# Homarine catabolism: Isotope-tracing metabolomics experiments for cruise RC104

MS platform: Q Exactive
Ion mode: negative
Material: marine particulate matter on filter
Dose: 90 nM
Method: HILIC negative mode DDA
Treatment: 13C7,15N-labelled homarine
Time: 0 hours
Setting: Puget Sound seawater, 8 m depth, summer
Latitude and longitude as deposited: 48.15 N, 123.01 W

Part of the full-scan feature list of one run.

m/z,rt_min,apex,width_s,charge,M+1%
199.0605,2.41,4.3e4,7,-,-
203.0554,2.41,2.6e4,14,-,-
259.0820,2.41,2.2e4,11,-,-
158.0813,2.41,2.1e4,4,-,-
159.1017,2.41,1.9e4,8,-,-
138.0298,2.41,1.4e4,19,-,-
169.0496,2.41,1.1e4,11,-,-
61.0167,2.43,7.1e4,9,-,-
209.0447,2.43,4.3e4,8,-,-
204.1236,2.43,2.3e4,11,-,-
212.2362,2.43,1.9e4,57,-,-
117.0545,2.43,1.7e4,48,-,-
107.0368,2.43,1.4e4,16,-,-
103.9976,2.46,1.4e4,19,-,-
160.9533,2.46,1.3e4,17,-,-
61.1149,2.48,8.2e4,4,-,-
211.2785,2.48,4.9e4,7,-,-
98.0348,2.48,1.3e4,16,-,-
143.9145,2.50,2.7e4,21,-,-
157.0509,2.50,2.5e4,15,-,-
75.9933,2.50,1.8e4,42,-,-
134.8935,2.50,1.6e4,46,-,-
147.0189,2.50,1.1e4,12,-,-
61.0177,2.52,5.1e4,8,-,-
98.9545,2.52,4.3e4,37,-,-
76.9901,2.52,1.9e4,45,-,-
98.9325,2.52,1.2e4,21,-,-
99.9245,2.55,3.1e4,23,-,-
118.9408,2.55,2.5e4,41,-,-
114.9329,2.55,2.3e4,16,-,-
312.9013,2.55,1.8e4,57,-,-
61.0204,2.55,1.2e4,21,-,-
180.9572,2.57,5.1e4,42,-,-
194.9051,2.57,4.7e4,32,-,-
95.9844,2.57,1.6e4,19,-,-
250.0362,2.57,1.6e4,14,-,-
400.8672,2.57,1.2e4,21,-,-
118.9257,2.57,1.1e4,17,-,-
211.2789,2.59,5.8e4,4,-,-
212.8742,2.59,5.5e4,19,-,-
212.1326,2.59,3.9e4,15,-,-
246.9294,2.59,3.3e4,70,-,-
93.0081,2.59,2.6e4,23,-,-
198.0780,2.59,2.6e4,6,-,-
153.0311,2.59,2.2e4,15,-,-
334.8958,2.59,1.6e4,105,-,-
212.0254,2.59,1.3e4,33,-,-
61.0360,2.62,5.2e4,9,-,-
212.0168,2.62,4.5e4,63,-,-
61.0142,2.62,2.6e4,27,-,-
156.9421,2.62,1.7e4,24,-,-
158.9336,2.62,1.4e4,52,-,-
211.7863,2.62,1.4e4,49,-,-
160.0506,2.62,1.2e4,25,-,-
117.9274,2.64,4.1e4,42,-,-
156.0556,2.64,1.7e4,52,-,-
173.0450,2.64,1.7e4,46,-,-
212.3616,2.64,1.4e4,29,-,-
61.0090,2.64,1.3e4,52,-,-
92.0322,2.64,1.2e4,16,-,-
121.0282,2.66,7.9e4,12,-,-
88.0391,2.66,4.4e4,99,-,-
61.0013,2.66,1.9e4,10,-,-
222.9142,2.66,1.8e4,24,-,-
61.0136,2.66,1.3e4,10,-,-
148.0617,2.66,1.2e4,10,-,-
109.0094,2.68,1.6e4,21,-,-
157.0509,2.70,5.1e4,9,-,-
212.1308,2.70,4.1e4,24,-,-
165.0772,2.70,1.9e4,40,-,-
89.0132,2.70,1.4e4,16,-,-
120.0191,2.70,1.2e4,12,-,-
148.0506,2.72,6.3e4,29,-,-
171.0667,2.72,5.6e4,29,-,-
147.0665,2.72,4.6e4,23,-,-
146.0713,2.72,3.8e4,33,-,-
187.0604,2.72,1.5e4,8,-,-
189.0173,2.72,1.2e4,16,-,-
212.8741,2.74,5.6e4,33,-,-
211.2787,2.74,5.3e4,10,-,-
225.0886,2.74,1.4e4,22,-,-
245.0663,2.76,2.1e4,43,-,-
121.0507,2.79,8.6e4,27,-,-
130.0398,2.79,8.4e4,25,-,-
133.0508,2.79,7.9e4,24,-,-
150.0662,2.79,7.5e4,20,-,-
110.0347,2.79,7.4e4,10,-,-
138.0662,2.79,7.3e4,10,-,-
68.0129,2.79,6.4e4,24,-,-
118.0398,2.79,6.2e4,25,-,-
107.0238,2.79,5.7e4,32,-,-
95.0238,2.79,5.4e4,41,-,-
163.0616,2.79,5.2e4,33,-,-
125.0344,2.79,5.2e4,32,-,-
157.0509,2.79,5.1e4,6,-,-
134.0712,2.79,4.8e4,16,-,-
186.0777,2.79,4.3e4,32,-,-
97.0394,2.79,4.2e4,35,-,-
159.0666,2.79,4.1e4,23,-,-
66.0085,2.79,3.9e4,26,-,-
